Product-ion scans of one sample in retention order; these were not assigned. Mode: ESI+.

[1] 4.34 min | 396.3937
MAJOR: 396.397 59.063
MODERATE: 295.189 118.123
MINOR: 216.184 161.092 130.084 118.092 118.041 102.087 71.087

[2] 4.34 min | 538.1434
MAJOR: 538.142 521.113 281.051 223.062 207.032
MODERATE: 503.096 299.063 297.086
MINOR: 520.360 480.259 267.002 265.025 191.002 177.060

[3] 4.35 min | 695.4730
MAJOR: 695.480 219.174
MODERATE: 580.542
MINOR: 639.297 184.069 163.112 59.063

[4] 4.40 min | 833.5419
MAJOR: 833.544
MODERATE: 760.453 704.383 219.174
MINOR: 816.551 816.510 798.512 797.557 742.445 686.385 648.326 630.320 598.353 580.338 542.286 524.297 524.273 486.217 468.212 362.174 184.073 163.111

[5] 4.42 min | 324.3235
MAJOR: 324.324
MODERATE: 279.161 149.023
MINOR: 307.268 289.204 282.176 223.109 205.085 195.080 156.940 86.095 57.068

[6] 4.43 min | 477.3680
MAJOR: 477.368
MODERATE: 59.062
MINOR: 460.332 460.288 459.393 442.319 436.304 417.333 416.972 414.947 404.221 391.274 372.943 294.196 276.168 86.077 84.079

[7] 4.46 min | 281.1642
MAJOR: 151.028 150.024 149.023
MODERATE: 281.166 207.092
MINOR: 239.150 206.089 205.089 123.035 122.031 121.030

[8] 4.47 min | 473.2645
MAJOR: 473.267 413.271
MODERATE: 59.062
MINOR: 414.271 360.323 301.146 88.109

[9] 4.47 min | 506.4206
MAJOR: 506.416 88.113
MODERATE: 489.311 433.264 377.193
MINOR: 489.348 489.285 489.261 489.211 488.423 471.234 433.241 419.233 377.169 321.120 265.054 157.122 116.141 88.080

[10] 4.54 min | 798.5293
MAJOR: 780.550 391.283
MODERATE: 279.160 184.072 149.024
MINOR: 739.470 686.360 657.505 639.493 615.480 408.313 261.147 167.034

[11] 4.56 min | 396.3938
MAJOR: 396.399 59.063
MINOR: 379.358 268.248 181.129 118.126 118.117 57.071

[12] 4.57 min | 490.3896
MAJOR: 473.317 417.260 361.191
MODERATE: 361.208 305.129 249.070
MINOR: 417.168 100.113

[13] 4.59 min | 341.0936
MAJOR: 285.290 282.175 247.053 198.112 152.061
MODERATE: 165.076 102.094 91.059 59.066
MINOR: 219.118 83.079

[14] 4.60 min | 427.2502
MAJOR: 427.250
MODERATE: 247.059 178.999 164.984
MINOR: 410.393 410.322 409.361 409.343 383.196 344.354 329.162 329.138 261.076 256.983 194.995 185.120 180.974 162.968 149.022 105.027 88.112 59.062

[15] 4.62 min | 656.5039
MAJOR: 656.510 467.372
MODERATE: 639.305 383.242
MINOR: 639.424 591.359 583.241 527.180 383.264 378.244 339.263 309.051 155.109 109.100

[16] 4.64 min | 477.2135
MAJOR: 417.158 335.177
MODERATE: 361.096 305.031 279.114 271.205 223.050 59.063
MINOR: 243.169 241.066 215.141 213.163

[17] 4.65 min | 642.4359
MAJOR: 642.432 625.406 625.324
MODERATE: 624.324 513.205 505.347 385.294 119.086
MINOR: 621.316 607.408 569.270 569.253 568.262 565.252 512.199 511.199 509.192 509.160 505.380 487.342 357.252 239.238

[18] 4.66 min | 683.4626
MAJOR: 623.317
MODERATE: 622.312 567.257 511.190
MINOR: 643.299 624.432 621.311 566.250 510.191 455.128 454.136 336.180

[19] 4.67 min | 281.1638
MAJOR: 151.028 150.027 149.023
MODERATE: 281.168 207.092 206.090
MINOR: 122.031 121.030

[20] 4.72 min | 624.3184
MAJOR: 624.320
MODERATE: 568.259 512.192 511.193
MINOR: 567.254 510.191 456.130 455.130 454.127 435.162 338.188 337.185 336.176 335.178 281.122 280.120 279.114 273.214 272.207 225.055 224.057 223.047

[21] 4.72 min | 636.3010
MAJOR: 621.320
MODERATE: 621.296 621.281 619.437 601.428 565.259 509.181 495.429
MINOR: 565.225 184.072

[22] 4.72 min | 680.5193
MAJOR: 621.312
MODERATE: 680.520 565.249 509.187 59.063
MINOR: 678.200 622.319 453.126 335.177 279.115 271.205 223.053 184.073 60.065

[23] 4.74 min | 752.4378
MAJOR: 752.441 132.138
MINOR: 734.543 478.330 186.077 185.076 184.073 132.114 86.097

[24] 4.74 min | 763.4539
MAJOR: 763.445 703.304 143.154
MODERATE: 746.529 643.299 338.280 337.270 312.260 311.261 184.074 143.117
MINOR: 746.485 745.541 745.492 728.507 722.242 719.309 645.296 621.320 578.527 459.079 142.132

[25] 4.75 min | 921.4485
MAJOR: 921.444 643.293
MODERATE: 301.141

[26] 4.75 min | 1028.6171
MAJOR: 638.338 621.312
MODERATE: 1028.613 565.247
MINOR: 509.185

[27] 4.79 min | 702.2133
MAJOR: 702.213 445.119 429.088 371.101 355.070
MODERATE: 667.176 341.017 297.082 281.051 266.998 223.063
MINOR: 685.187 651.145 644.295 643.292 519.139 503.108 463.130 315.093 207.031 184.073 147.065

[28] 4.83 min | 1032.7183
MAJOR: 1032.707 412.413
MODERATE: 643.302 622.301
MINOR: 972.541 972.472 798.565 708.426 643.272 641.375 625.300 624.348 624.316 623.325 623.299 621.311 394.412 394.394 376.396

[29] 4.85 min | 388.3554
MAJOR: 388.357 371.313
MODERATE: 259.192 241.177 147.065 129.054 111.043
MINOR: 371.242 371.213 355.070 122.096 105.069 101.059 83.049 71.087 57.072

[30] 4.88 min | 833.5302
MAJOR: 816.521 760.453 580.338 362.171 219.174
MODERATE: 798.519 798.491 775.575 770.510 742.443 704.383 648.326 598.349 592.275 552.336 542.284 486.220 443.302 415.280 414.273 233.153 184.072

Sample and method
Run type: pooled QC
Method: positive mode QTOF
Title: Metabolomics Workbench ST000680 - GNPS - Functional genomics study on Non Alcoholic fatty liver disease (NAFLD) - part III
